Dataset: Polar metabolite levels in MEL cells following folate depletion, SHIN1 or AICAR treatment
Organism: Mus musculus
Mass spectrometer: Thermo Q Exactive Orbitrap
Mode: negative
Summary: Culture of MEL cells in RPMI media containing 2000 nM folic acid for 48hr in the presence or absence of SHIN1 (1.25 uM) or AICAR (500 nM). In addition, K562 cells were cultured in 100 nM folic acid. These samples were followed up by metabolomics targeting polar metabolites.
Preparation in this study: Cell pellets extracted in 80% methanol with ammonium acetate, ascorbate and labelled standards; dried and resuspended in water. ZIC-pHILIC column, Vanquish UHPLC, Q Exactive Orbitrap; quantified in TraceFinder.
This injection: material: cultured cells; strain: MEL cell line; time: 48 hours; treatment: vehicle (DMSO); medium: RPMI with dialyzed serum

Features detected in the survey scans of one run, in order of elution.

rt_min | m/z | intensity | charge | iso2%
10.39 | 85.029 | 4.2e5 | - | -
10.39 | 275.040 | 3.7e5 | - | -
10.39 | 291.083 | 3.7e5 | 1 | -
10.39 | 419.068 | 3.0e5 | - | -
10.39 | 408.047 | 2.6e5 | - | -
10.39 | 116.983 | 2.0e5 | - | -
10.39 | 390.036 | 1.7e5 | - | -
10.39 | 204.999 | 1.7e5 | - | -
10.39 | 83.014 | 1.6e5 | - | -
10.39 | 218.030 | 1.6e5 | - | -
10.39 | 334.047 | 1.4e5 | - | -
10.39 | 248.041 | 1.3e5 | - | -
10.39 | 397.043 | 1.1e5 | - | -
10.39 | 426.056 | 9.6e4 | - | -
10.39 | 342.047 | 9.2e4 | - | -
10.39 | 124.040 | 8.6e4 | - | -
10.39 | 74.994 | 8.6e4 | - | -
10.39 | 353.036 | 8.1e4 | - | -
10.39 | 313.004 | 8.0e4 | - | -
10.39 | 217.016 | 5.8e4 | - | -
10.43 | 101.024 | 8.8e5 | - | -
10.43 | 371.047 | 3.1e5 | - | -
10.43 | 245.030 | 2.7e5 | - | -
10.43 | 152.980 | 2.1e5 | - | -
10.43 | 294.993 | 1.7e5 | - | -
10.43 | 390.981 | 1.6e5 | - | -
10.43 | 372.971 | 1.5e5 | - | -
10.43 | 262.056 | 1.4e5 | - | -
10.43 | 229.083 | 1.3e5 | - | -
10.43 | 214.035 | 1.1e5 | - | -
10.43 | 198.954 | 1.1e5 | - | -
10.43 | 389.057 | 1.0e5 | - | -
10.43 | 239.016 | 8.7e4 | - | -
10.43 | 333.070 | 7.9e4 | - | -
10.43 | 213.001 | 6.7e4 | - | -
10.43 | 349.041 | 5.7e4 | - | -
10.47 | 145.014 | 8.8e5 | 1 | -
10.47 | 407.027 | 7.6e5 | 1 | -
10.47 | 247.030 | 7.2e5 | - | -
10.47 | 172.958 | 5.5e5 | - | -
10.47 | 425.038 | 4.5e5 | - | -
10.47 | 153.030 | 2.2e5 | - | -
10.47 | 399.041 | 1.9e5 | - | -
10.47 | 406.031 | 1.7e5 | - | -
10.47 | 247.045 | 1.4e5 | - | -
10.47 | 382.550 | 1.3e5 | - | -
10.47 | 254.697 | 1.2e5 | - | -
10.47 | 424.041 | 1.2e5 | - | -
10.47 | 154.947 | 1.2e5 | - | -
10.47 | 337.041 | 1.2e5 | - | -
10.47 | 116.959 | 8.0e4 | - | -
10.51 | 351.037 | 7.1e5 | 1 | -
10.51 | 341.072 | 6.2e5 | 1 | -
10.51 | 423.022 | 3.8e5 | - | -
10.51 | 260.041 | 3.8e5 | - | -
10.51 | 295.030 | 3.0e5 | - | -
10.51 | 228.997 | 2.4e5 | - | -
10.51 | 330.046 | 2.3e5 | - | -
10.51 | 415.036 | 2.1e5 | - | -
10.51 | 410.563 | 1.8e5 | 2 | -
10.51 | 350.041 | 1.5e5 | - | -
10.51 | 182.993 | 1.4e5 | - | -
10.51 | 258.025 | 1.2e5 | - | -
10.51 | 232.924 | 9.8e4 | - | -
10.51 | 223.046 | 9.8e4 | - | -
10.51 | 422.026 | 9.7e4 | - | -
10.51 | 394.062 | 9.0e4 | - | -
10.51 | 866.128 | 8.2e4 | - | -
10.51 | 233.011 | 7.5e4 | - | -
10.51 | 417.052 | 7.3e4 | - | -
10.51 | 277.020 | 6.4e4 | - | -
10.51 | 76.012 | 6.0e4 | - | -
10.54 | 347.039 | 7.0e5 | - | -
10.54 | 409.053 | 2.8e5 | 1 | -
10.54 | 276.072 | 2.1e5 | - | -
10.54 | 188.020 | 1.8e5 | - | -
10.54 | 325.077 | 1.7e5 | - | -
10.54 | 167.997 | 1.6e5 | - | -
10.54 | 310.988 | 1.4e5 | - | -
10.54 | 358.041 | 1.3e5 | - | -
10.54 | 388.965 | 9.3e4 | - | -
10.54 | 489.993 | 7.1e4 | - | -
10.54 | 258.921 | 7.0e4 | - | -
10.54 | 172.004 | 6.9e4 | - | -
10.58 | 395.027 | 7.6e5 | 1 | -
10.58 | 369.031 | 3.6e5 | - | -
10.58 | 229.011 | 2.8e5 | - | -
10.58 | 376.020 | 2.4e5 | - | -
10.58 | 385.026 | 1.5e5 | - | -
10.58 | 245.971 | 1.3e5 | - | -
10.58 | 224.023 | 1.2e5 | - | -
10.58 | 387.042 | 1.0e5 | - | -
10.58 | 407.008 | 9.7e4 | - | -
10.58 | 402.068 | 9.2e4 | - | -
10.58 | 307.030 | 6.2e4 | - | -
10.58 | 201.051 | 6.1e4 | - | -
10.62 | 130.014 | 7.8e5 | - | -
10.62 | 365.017 | 6.4e5 | 1 | -
10.62 | 320.030 | 6.0e5 | - | -
10.62 | 358.955 | 2.5e5 | - | -
10.62 | 394.031 | 1.8e5 | - | -
10.62 | 116.035 | 1.4e5 | - | -
10.62 | 335.006 | 1.3e5 | - | -
10.62 | 184.025 | 1.3e5 | - | -
10.62 | 232.046 | 1.2e5 | - | -
10.62 | 335.072 | 9.9e4 | - | -
10.62 | 294.083 | 9.8e4 | - | -
10.62 | 198.004 | 7.6e4 | - | -
10.62 | 364.032 | 6.8e4 | - | -
10.62 | 219.062 | 6.0e4 | - | -
10.62 | 461.038 | 6.0e4 | - | -
10.66 | 86.024 | 8.1e5 | - | -
10.66 | 242.030 | 1.5e5 | - | -
10.66 | 350.054 | 1.2e5 | - | -
10.66 | 312.093 | 9.2e4 | - | -
10.66 | 357.958 | 8.5e4 | - | -
10.66 | 347.073 | 7.5e4 | - | -
10.70 | 280.977 | 7.7e5 | - | -
10.70 | 384.042 | 6.5e5 | - | -
10.70 | 141.030 | 3.4e5 | - | -
10.70 | 371.017 | 2.4e5 | - | -
10.70 | 236.041 | 2.3e5 | - | -
10.70 | 203.000 | 2.2e5 | - | -
10.70 | 279.981 | 2.1e5 | - | -
10.70 | 142.014 | 1.8e5 | - | -
10.70 | 422.038 | 1.7e5 | - | -
10.70 | 327.027 | 1.7e5 | - | -
10.70 | 393.078 | 1.2e5 | - | -
10.70 | 103.051 | 9.6e4 | - | -
10.70 | 228.051 | 9.1e4 | - | -
10.70 | 156.030 | 6.1e4 | - | -
10.70 | 202.004 | 5.9e4 | - | -
10.74 | 134.045 | 6.9e5 | - | -
10.74 | 219.031 | 5.2e5 | - | -
10.74 | 88.988 | 4.8e5 | - | -
10.74 | 292.067 | 4.5e5 | - | -
10.74 | 437.033 | 3.5e5 | - | -
10.74 | 348.038 | 3.2e5 | 1 | -
10.74 | 576.992 | 2.2e5 | - | -
10.74 | 406.023 | 2.0e5 | - | -
10.74 | 290.020 | 2.0e5 | - | -
10.74 | 131.015 | 2.0e5 | - | -
10.74 | 346.041 | 1.9e5 | - | -
10.74 | 90.752 | 1.8e5 | - | -
10.74 | 208.993 | 1.7e5 | - | -
10.74 | 228.012 | 1.5e5 | - | -
10.74 | 478.064 | 1.0e5 | - | -
10.74 | 392.972 | 9.3e4 | - | -
10.74 | 491.735 | 8.6e4 | - | -
10.74 | 406.011 | 6.5e4 | - | -
10.74 | 511.071 | 5.8e4 | - | -
10.77 | 247.026 | 5.1e5 | - | -
10.77 | 556.973 | 4.8e5 | - | -
10.77 | 133.019 | 4.4e5 | - | -
10.77 | 474.948 | 4.4e5 | - | -
10.77 | 133.018 | 3.6e5 | - | -
10.77 | 105.048 | 3.0e5 | - | -
10.77 | 105.012 | 2.1e5 | - | -
10.77 | 104.991 | 2.1e5 | - | -
10.77 | 218.035 | 1.4e5 | - | -
10.77 | 378.961 | 1.1e5 | - | -
10.81 | 291.016 | 9.2e5 | - | -
10.81 | 275.021 | 6.5e5 | - | -
10.81 | 352.981 | 4.2e5 | - | -
10.81 | 168.990 | 3.1e5 | - | -
10.81 | 347.002 | 2.8e5 | - | -
10.81 | 198.973 | 1.5e5 | - | -
10.81 | 105.026 | 1.5e5 | - | -
10.81 | 246.030 | 1.4e5 | - | -
10.81 | 291.035 | 1.3e5 | - | -
10.81 | 250.972 | 1.2e5 | - | -
10.81 | 237.025 | 1.1e5 | - | -
10.83 | 502.950 | 1.3e5 | 1 | -
10.85 | 318.046 | 9.2e5 | 1 | -
10.85 | 337.082 | 3.4e5 | - | -
10.85 | 365.053 | 2.7e5 | - | -
10.85 | 277.037 | 2.4e5 | - | -
10.85 | 480.982 | 2.3e5 | - | -
10.85 | 127.001 | 2.2e5 | - | -
10.85 | 193.035 | 2.0e5 | - | -
10.85 | 350.073 | 1.7e5 | - | -
10.85 | 506.046 | 1.1e5 | - | -
10.85 | 214.959 | 8.9e4 | - | -
10.87 | 507.043 | 3.6e5 | 1 | -
10.89 | 161.045 | 2.1e5 | - | -
10.89 | 74.025 | 2.1e5 | - | -
10.89 | 78.959 | 1.6e5 | - | -
10.93 | 407.008 | 6.0e5 | - | -
10.93 | 146.009 | 4.2e5 | - | -
10.93 | 519.036 | 6.8e4 | - | -
10.97 | 385.026 | 5.0e5 | - | -
10.97 | 459.000 | 4.9e5 | - | -
10.98 | 504.959 | 2.5e5 | - | -
11.00 | 207.006 | 7.8e5 | - | -
11.00 | 497.054 | 5.0e5 | - | -
11.00 | 379.032 | 4.2e5 | - | -
11.00 | 118.014 | 3.4e5 | - | -
11.00 | 310.988 | 3.1e5 | - | -
11.00 | 261.024 | 2.6e5 | - | -
11.00 | 244.046 | 2.1e5 | - | -
